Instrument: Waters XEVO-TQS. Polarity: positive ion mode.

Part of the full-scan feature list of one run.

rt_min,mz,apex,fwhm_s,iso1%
10.21,848.115,2.4e7,18,-
10.21,849.524,2.2e7,13,-
10.21,849.460,2.1e7,17,-
10.21,847.987,2.0e7,10,-
10.30,612.889,2.1e7,165,-
10.34,848.627,2.6e7,24,-
10.34,848.051,2.3e7,22,-
10.35,536.845,2.5e7,173,-
10.35,268.242,1.6e7,21,-
10.39,612.697,2.1e7,177,-
10.39,613.017,2.0e7,158,-
10.41,810.352,1.7e7,18,-
10.41,835.314,1.6e7,4,-
10.44,810.288,1.7e7,6,-
10.46,761.195,1.6e7,10,-
10.49,537.229,2.4e7,151,-
10.51,570.707,1.9e7,89,-
10.51,831.346,1.6e7,30,-
10.55,537.421,1.9e7,109,-
10.55,268.178,1.7e7,16,-
10.57,536.653,2.3e7,162,-
10.57,537.613,2.0e7,92,-
10.58,542.606,1.6e7,51,-
10.62,541.902,1.9e7,30,-
10.62,687.331,1.7e7,16,-
10.67,612.505,2.4e7,222,-
10.67,537.357,1.8e7,131,-
10.69,570.835,1.4e7,10,-
10.71,387.760,1.8e7,79,-
10.71,761.195,1.5e7,10,-
10.74,542.542,2.0e7,120,-
10.74,570.771,1.5e7,10,-
10.76,683.298,1.6e7,15,-
10.78,326.241,1.4e7,7,-
10.81,402.355,1.7e7,33,-
10.81,834.994,1.6e7,10,-
10.83,612.569,2.2e7,170,-
10.85,612.441,2.6e7,194,-
10.85,612.761,2.1e7,166,-
10.85,834.546,1.8e7,7,-
10.85,460.543,1.5e7,6,-
10.87,612.953,2.1e7,151,-
10.87,460.480,1.8e7,8,-
10.87,761.067,1.8e7,33,-
10.87,402.291,1.7e7,21,-
10.87,538.254,1.6e7,10,-
10.88,535.437,2.5e7,156,-
10.88,537.293,2.4e7,149,-
10.88,537.485,1.8e7,104,-
10.88,268.242,1.8e7,13,-
10.88,687.395,1.5e7,16,-
10.90,536.973,2.6e7,157,-
10.90,612.825,2.1e7,157,-
10.92,537.037,2.6e7,153,-
10.95,537.677,1.8e7,99,-
10.97,613.081,2.2e7,169,-
10.97,613.209,1.8e7,89,-
10.97,388.656,1.7e7,47,-
10.99,538.061,2.1e7,87,-
10.99,537.549,1.8e7,106,-
10.99,613.337,1.4e7,24,-
11.01,537.742,1.8e7,112,-
11.01,613.273,1.6e7,41,-
11.02,537.934,1.9e7,104,-
11.02,538.190,1.8e7,72,-
11.04,536.589,2.4e7,155,-
11.04,537.869,1.9e7,106,-
11.04,538.126,1.8e7,99,-
11.04,834.546,1.7e7,41,-
11.04,402.227,1.5e7,10,-
11.04,834.994,1.4e7,8,-
11.06,536.781,2.6e7,156,-
11.09,761.131,1.5e7,14,-
11.13,612.633,2.3e7,149,-
11.13,613.145,2.0e7,140,-
11.15,537.805,2.1e7,111,-
11.15,268.306,1.7e7,13,-
11.15,268.178,1.6e7,29,-
11.18,570.003,1.9e7,25,-
11.18,535.373,1.4e7,7,-
11.20,268.370,1.4e7,10,-
11.24,537.101,2.6e7,150,-
11.27,541.902,1.6e7,13,-
11.29,402.163,1.5e7,10,-
11.29,326.433,1.4e7,11,-
11.32,831.346,1.5e7,7,-
11.34,268.434,1.5e7,18,-
11.36,537.998,1.8e7,114,-
11.38,268.306,1.5e7,23,-
11.38,326.241,1.5e7,17,-
11.38,402.355,1.5e7,33,-
11.38,460.608,1.4e7,15,-
11.39,268.050,1.6e7,39,-
11.41,613.337,1.4e7,6,-
11.46,538.254,1.5e7,14,-
11.48,485.700,1.8e7,22,-
11.48,542.606,1.5e7,8,-
11.59,268.178,1.5e7,20,-
11.61,760.683,1.5e7,31,-
11.62,402.483,1.4e7,6,-
11.68,541.902,1.5e7,29,-
11.69,538.254,1.4e7,23,-
11.73,542.606,1.4e7,16,-
11.75,267.986,1.5e7,11,-
11.76,401.971,1.4e7,10,-
11.82,326.561,1.3e7,6,-
11.84,326.498,1.4e7,10,-
11.84,834.546,1.2e7,7,-
11.85,326.113,1.4e7,15,-
11.87,268.434,1.4e7,21,-
11.89,516.746,1.3e7,10,-
11.91,485.700,1.5e7,38,-
11.92,687.267,1.4e7,8,-
11.92,487.941,1.3e7,17,-
11.92,760.619,1.3e7,13,-
11.92,488.069,1.2e7,5,-
11.96,388.720,1.2e7,7,-
11.98,761.067,1.3e7,6,-
11.99,760.747,1.6e7,41,-
12.05,538.190,1.3e7,10,-
12.05,516.746,1.3e7,12,-
12.10,326.498,1.5e7,20,-
12.10,760.619,1.4e7,20,-
12.10,613.209,1.3e7,19,-
12.10,305.692,1.3e7,6,-
12.12,457.663,1.5e7,17,-
12.12,401.971,1.3e7,8,-
12.12,834.866,1.2e7,14,-
12.14,761.003,1.1e7,8,-
12.15,834.482,1.2e7,12,-
12.17,541.902,1.2e7,13,-
12.19,760.811,1.4e7,6,-
12.21,267.986,1.2e7,11,-
12.22,268.050,1.4e7,29,-
12.26,760.875,1.4e7,28,-
12.28,570.771,1.3e7,11,-
12.29,402.035,1.4e7,21,-
12.31,402.419,1.5e7,38,-
12.31,760.939,1.3e7,34,-
12.33,570.835,1.2e7,8,-
12.38,240.586,1.3e7,16,-
12.40,542.606,1.5e7,36,-
12.42,487.941,1.5e7,35,-
12.42,760.747,1.4e7,31,-
12.42,326.049,1.4e7,52,-
12.45,402.483,1.4e7,20,-
12.49,760.875,1.3e7,21,-
12.51,612.953,1.5e7,11,-
12.51,761.067,1.4e7,17,-
12.51,267.986,1.2e7,17,-
12.52,760.683,1.4e7,85,-
12.52,613.145,1.3e7,13,-
12.52,326.561,1.3e7,6,-
12.54,488.517,1.2e7,10,-
12.59,402.035,1.4e7,12,-
12.59,535.437,1.4e7,35,-
12.59,536.589,1.4e7,24,-
12.61,536.717,1.3e7,5,-
12.61,488.325,1.2e7,10,-
12.63,402.099,1.6e7,40,-
12.63,401.907,1.3e7,6,-
12.63,488.005,1.3e7,12,-
12.63,612.633,1.2e7,23,-
12.65,760.811,1.2e7,6,-
12.68,326.177,1.5e7,153,-
12.68,834.802,1.3e7,8,-
12.72,516.746,1.6e7,29,-
12.73,760.939,1.5e7,25,-
12.73,542.670,1.3e7,11,-
12.75,612.825,1.5e7,28,-
12.75,326.561,1.4e7,29,-
12.75,536.717,1.3e7,5,-
12.77,485.700,1.5e7,12,-
12.77,612.761,1.3e7,8,-
12.77,267.922,1.2e7,13,-
12.79,536.781,1.3e7,18,-
12.81,570.771,1.5e7,50,-
12.81,401.971,1.4e7,33,-
12.82,402.035,1.4e7,21,-
12.84,402.163,1.8e7,88,-
12.86,542.606,1.7e7,30,-
12.86,570.835,1.4e7,12,-
12.86,488.005,1.3e7,7,-
12.86,834.546,1.3e7,15,-
12.93,239.754,1.5e7,126,-
12.93,570.707,1.5e7,72,-
12.95,488.133,1.4e7,6,-
12.95,181.111,1.4e7,14,-
13.02,834.482,1.5e7,39,-
13.02,326.113,1.4e7,49,-
13.02,326.049,1.4e7,25,-
13.02,536.845,1.3e7,8,-
13.02,402.548,1.3e7,8,-
13.03,487.941,1.4e7,7,-
13.05,761.131,1.3e7,14,-
13.07,485.700,1.6e7,13,-
13.07,268.306,1.5e7,34,-
13.07,831.346,1.3e7,12,-
13.09,268.434,1.6e7,30,-
13.09,536.461,1.3e7,11,-
13.11,268.050,1.6e7,31,-
13.11,180.791,1.6e7,21,-
13.12,542.670,1.4e7,5,-
13.16,180.855,1.4e7,12,-
13.18,761.067,1.4e7,30,-
13.21,325.985,1.3e7,13,-
13.21,834.674,1.2e7,5,-
13.26,326.561,1.4e7,17,-
13.28,180.855,1.4e7,8,-
13.32,541.902,1.6e7,88,-
13.32,760.811,1.5e7,42,-
13.35,457.663,1.8e7,24,-
13.35,570.771,1.3e7,15,-
13.37,834.482,1.4e7,55,-
13.37,181.239,1.4e7,41,-
13.39,488.005,1.2e7,6,-
13.46,267.986,1.5e7,17,-
13.48,268.434,1.3e7,12,-
13.49,267.922,1.4e7,7,-
13.53,181.047,1.6e7,75,-
13.55,268.306,1.4e7,28,-
13.58,542.670,1.3e7,10,-
13.60,831.346,1.3e7,12,-
13.62,760.939,1.5e7,79,-
13.62,536.397,1.3e7,16,-
13.63,326.498,1.6e7,81,-
13.63,326.561,1.3e7,17,-
13.67,457.663,1.6e7,11,-
13.69,571.539,1.2e7,8,-
13.71,180.727,1.4e7,19,-
13.72,488.005,1.3e7,4,-
13.74,402.483,1.5e7,40,-
13.76,401.971,1.5e7,57,-
13.78,362.794,1.4e7,11,-
13.79,761.067,1.5e7,48,-
13.79,687.203,1.3e7,21,-
13.79,488.325,1.2e7,6,-
13.81,180.791,1.5e7,50,-
13.83,305.692,1.3e7,17,-
13.83,834.546,1.3e7,13,-
13.83,834.802,1.2e7,12,-
13.85,834.866,1.2e7,12,-
13.90,542.670,1.4e7,19,-
13.92,612.505,1.4e7,13,-
13.92,181.239,1.3e7,33,-
13.93,388.720,1.2e7,26,-
13.99,516.746,1.5e7,25,-
14.00,760.875,1.4e7,75,-
14.02,401.907,1.3e7,23,-
14.04,536.397,1.4e7,14,-
14.08,570.003,1.6e7,183,-
14.08,761.131,1.4e7,11,-
14.09,570.771,1.5e7,44,-
14.09,834.610,1.2e7,11,-
14.11,349.031,1.3e7,7,-
14.13,349.095,1.2e7,14,-
14.13,488.453,1.2e7,12,-
14.16,488.005,1.3e7,28,-
14.16,570.835,1.2e7,11,-
14.18,831.346,1.3e7,15,-
14.18,536.397,1.2e7,13,-
14.20,267.922,1.4e7,30,-
14.20,268.434,1.4e7,31,-
14.20,240.586,1.3e7,6,-
14.22,487.941,1.6e7,7,-
14.23,542.670,1.3e7,22,-
14.29,612.505,1.3e7,7,-
14.36,305.692,1.3e7,22,-
14.38,402.548,1.3e7,5,-
14.41,834.546,1.4e7,10,-
14.41,831.346,1.3e7,7,-
14.46,834.866,1.3e7,14,-
14.48,388.720,1.3e7,11,-
14.52,485.700,1.9e7,80,-
14.52,487.941,1.3e7,22,-
14.52,834.802,1.3e7,10,-
14.55,349.159,1.3e7,25,-
14.57,536.333,1.4e7,12,-
14.57,488.389,1.4e7,19,-
14.57,834.994,1.3e7,11,-
14.60,348.967,1.4e7,7,-
14.60,401.907,1.4e7,11,-
14.62,488.261,1.5e7,12,-
14.62,362.794,1.4e7,34,-
14.64,542.670,1.5e7,17,-
14.64,834.674,1.3e7,12,-
14.66,402.548,1.2e7,5,-
14.69,760.683,1.5e7,68,-
14.71,457.663,1.4e7,7,-
14.71,305.692,1.3e7,8,-
14.71,761.131,1.2e7,5,-
14.78,761.067,1.4e7,18,-
14.82,349.223,1.4e7,15,-
14.83,331.555,1.4e7,10,-
14.85,612.441,1.4e7,42,-
14.89,325.985,1.3e7,12,-
